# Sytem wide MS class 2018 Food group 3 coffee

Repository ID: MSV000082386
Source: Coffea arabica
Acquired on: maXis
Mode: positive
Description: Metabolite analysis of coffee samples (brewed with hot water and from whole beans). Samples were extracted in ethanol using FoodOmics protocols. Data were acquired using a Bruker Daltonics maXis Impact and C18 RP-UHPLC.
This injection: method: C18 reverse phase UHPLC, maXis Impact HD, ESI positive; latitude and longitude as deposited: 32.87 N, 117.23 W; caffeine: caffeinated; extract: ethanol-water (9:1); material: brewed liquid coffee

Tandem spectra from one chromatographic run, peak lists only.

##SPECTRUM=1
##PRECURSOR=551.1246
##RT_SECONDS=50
117.0353  5
135.0448  10
145.0280  9
163.0397  100
164.0424  11
195.0868  17
273.0262  8
393.0506  5
411.0640  8
429.0686  15

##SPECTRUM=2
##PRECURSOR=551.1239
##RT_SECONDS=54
135.0454  9
145.0280  9
163.0394  100
164.0443  13
195.0882  20
255.0170  5
273.0286  5
393.0522  6
411.0602  10
429.0722  15

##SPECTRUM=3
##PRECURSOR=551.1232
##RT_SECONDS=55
135.0449  7
145.0286  10
163.0396  100
164.0437  16
195.0881  17
375.0363  8
393.0497  11
411.0622  12
429.0707  21
430.0729  6

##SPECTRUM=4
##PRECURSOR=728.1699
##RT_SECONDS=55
135.0445  3
163.0398  67
164.0420  5
185.0208  8
197.0446  3
215.0541  15
355.1017  4
359.0770  6
377.0853  100
378.0874  11

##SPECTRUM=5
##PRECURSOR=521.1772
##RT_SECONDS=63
163.0403  14
167.0825  100
168.0865  25
181.0988  7
256.0997  10
273.1233  45
274.1273  17
301.1152  15
347.1230  37
521.1786  21

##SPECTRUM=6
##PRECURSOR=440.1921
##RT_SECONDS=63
98.1006  8
145.0287  8
155.0687  6
156.0760  10
163.0397  100
164.0404  9
213.0987  5
438.1470  6
440.1921  63

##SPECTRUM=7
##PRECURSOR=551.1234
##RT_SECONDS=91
135.0435  4
145.0284  6
163.0396  100
164.0409  13
195.0885  14
267.0381  5
273.0317  5
405.0695  5
411.0663  7
429.0698  6

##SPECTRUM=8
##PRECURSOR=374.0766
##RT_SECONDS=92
117.0342  10
135.0446  23
143.0016  11
145.0295  13
163.0395  100
213.0073  11
231.0186  11
249.0298  17
267.0406  12
273.0276  11

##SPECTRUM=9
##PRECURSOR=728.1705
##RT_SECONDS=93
163.0393  48
164.0433  5
215.0529  6
355.0999  3
359.0719  4
374.0759  6
377.0854  100
378.0878  10
429.0728  4
585.1133  6

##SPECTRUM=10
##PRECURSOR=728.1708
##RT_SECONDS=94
163.0394  56
164.0441  5
215.0502  10
359.0758  4
374.0761  8
377.0854  100
378.0887  12
405.0713  4
429.0729  4
585.1139  4

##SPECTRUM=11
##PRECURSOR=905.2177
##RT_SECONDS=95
163.0397  100
164.0447  18
374.0749  76
375.0743  8
405.0724  8
551.1287  18
552.1409  9
553.1697  7
585.1132  23
747.1411  13

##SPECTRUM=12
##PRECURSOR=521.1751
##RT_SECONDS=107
139.0888  6
163.0404  33
164.0425  7
167.0823  100
168.0858  12
273.1245  23
301.1178  8
519.1851  6
519.2281  5

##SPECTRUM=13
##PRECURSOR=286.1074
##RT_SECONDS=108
135.0921  6
163.0390  6
187.0941  14
214.0891  7
245.0695  6
284.1319  7
286.1083  100

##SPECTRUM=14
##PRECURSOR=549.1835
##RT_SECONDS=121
138.0669  5
163.0397  25
164.0434  3
195.0884  100
196.0913  11

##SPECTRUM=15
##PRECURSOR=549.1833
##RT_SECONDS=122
138.0669  5
163.0397  24
164.0430  3
195.0884  100
196.0913  11

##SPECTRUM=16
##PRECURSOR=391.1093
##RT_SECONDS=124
138.0665  18
139.0695  1
163.0392  2
195.0881  100
196.0909  11
197.0935  1

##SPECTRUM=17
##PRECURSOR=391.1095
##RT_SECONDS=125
138.0668  18
139.0699  1
163.0397  3
195.0882  100
196.0909  10

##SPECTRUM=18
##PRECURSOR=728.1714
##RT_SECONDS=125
163.0397  41
164.0429  4
215.0539  3
355.1019  3
359.0735  3
374.0760  7
377.0852  100
378.0876  12
429.0709  3
585.1154  4

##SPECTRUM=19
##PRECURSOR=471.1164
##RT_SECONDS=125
135.0437  10
145.0289  11
163.0396  100
164.0426  8
195.0884  25
255.0175  8
273.0275  8
315.0612  8
411.0583  15
429.0742  14

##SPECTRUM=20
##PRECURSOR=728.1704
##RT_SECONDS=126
163.0395  42
164.0430  4
215.0542  3
355.1027  3
374.0767  7
377.0853  100
378.0888  10
411.0625  3
429.0705  4
585.1143  5

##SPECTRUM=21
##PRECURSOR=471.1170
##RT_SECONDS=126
135.0458  15
145.0287  12
163.0399  100
164.0430  11
195.0880  31
249.0293  9
255.0198  8
273.0269  10
411.0627  15
429.0723  15

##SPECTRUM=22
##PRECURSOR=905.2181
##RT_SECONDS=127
163.0395  100
164.0428  12
195.0876  23
374.0772  64
375.0803  9
551.1229  55
551.6245  27
552.1285  10
585.1134  21
747.1463  26

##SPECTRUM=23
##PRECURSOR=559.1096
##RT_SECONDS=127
135.0447  6
145.0292  7
163.0392  100
164.0432  13
195.0877  22
302.9957  5
377.0883  6
378.9936  9
391.0151  5
409.0245  18

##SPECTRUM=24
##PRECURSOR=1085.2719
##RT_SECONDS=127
163.0397  23
374.0763  21
377.0848  100
378.0885  18
379.0897  3
551.1239  25
551.6266  15
552.1272  6
585.1179  3
747.1434  7

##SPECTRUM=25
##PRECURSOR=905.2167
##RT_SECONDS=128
163.0397  100
164.0432  10
195.0883  35
374.0766  60
551.1237  50
551.6228  22
552.1279  10
585.1166  22
586.1145  9
747.1439  29

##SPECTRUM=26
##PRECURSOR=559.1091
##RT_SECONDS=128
117.0344  6
145.0283  12
163.0394  100
164.0427  11
195.0887  24
252.9822  6
372.9996  5
377.0874  6
378.9879  9
409.0211  21

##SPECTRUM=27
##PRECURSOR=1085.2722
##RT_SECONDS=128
163.0400  25
374.0759  22
375.0779  4
377.0850  100
378.0874  20
551.1234  25
551.6268  17
552.1266  6
585.1129  5
747.1432  8

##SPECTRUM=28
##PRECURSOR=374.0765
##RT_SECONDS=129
117.0352  16
135.0462  24
145.0292  10
163.0393  100
164.0424  12
195.0889  17
197.0443  8
215.0530  18
255.0175  10
273.0256  9

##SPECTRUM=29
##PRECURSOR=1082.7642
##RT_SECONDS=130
163.0395  27
355.1004  3
374.0760  13
377.0843  100
378.0880  13
551.1241  11
551.6226  6
552.1273  3
747.1469  10
748.1451  4

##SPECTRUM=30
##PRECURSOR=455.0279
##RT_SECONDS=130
135.0473  12
145.0268  8
163.0394  100
164.0463  6
177.0534  7
195.0880  19
248.9479  7
252.9823  12
275.9808  5
286.9952  6
